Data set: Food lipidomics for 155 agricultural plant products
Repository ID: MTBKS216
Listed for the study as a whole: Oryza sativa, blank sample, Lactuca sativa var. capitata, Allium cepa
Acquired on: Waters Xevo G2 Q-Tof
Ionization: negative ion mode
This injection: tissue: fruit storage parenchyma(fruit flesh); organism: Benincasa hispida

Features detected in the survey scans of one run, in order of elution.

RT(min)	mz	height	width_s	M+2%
5.55	485.278	1.6e2	3	-
5.56	136.048	5.2e2	5	-
5.56	898.533	3.2e2	7	-
5.57	144.883	3.9e2	4	-
5.57	866.588	3.6e2	6	-
5.57	670.464	2.0e2	3	-
5.58	199.808	3.1e2	4	-
5.58	968.555	2.2e2	4	-
5.59	320.717	3.2e2	3	-
5.59	1005.727	2.8e2	4	-
5.59	946.527	2.2e2	5	-
5.59	1598.225	1.7e2	3	-
5.60	187.945	1.9e2	3	-
5.61	873.681	2.3e2	3	-
5.61	134.036	2.2e2	4	-
5.61	107.025	1.7e2	5	-
5.61	669.447	2.4e2	6	-
5.61	137.009	1.7e2	3	-
5.61	828.576	1.7e2	5	-
5.62	219.848	5.5e2	4	-
5.62	889.663	3.2e2	4	-
5.62	127.051	1.8e2	5	-
5.62	221.844	3.3e2	2	-
5.62	715.627	2.6e2	3	-
5.62	148.052	2.6e2	10	-
5.62	159.975	1.9e2	1	-
5.63	731.624	3.9e2	5	-
5.63	101.934	3.3e2	5	-
5.63	144.887	2.3e2	3	-
5.63	130.043	1.9e2	2	-
5.64	670.468	1.6e2	2	-
5.65	695.458	4.1e2	4	-
5.65	802.575	2.4e2	2	-
5.65	150.068	1.6e2	3	-
5.65	162.839	2.0e2	2	-
5.65	160.050	1.7e2	2	-
5.66	144.882	2.3e2	5	-
5.66	257.817	2.2e2	2	-
5.66	844.602	1.8e2	3	-
5.66	320.721	2.8e2	2	-
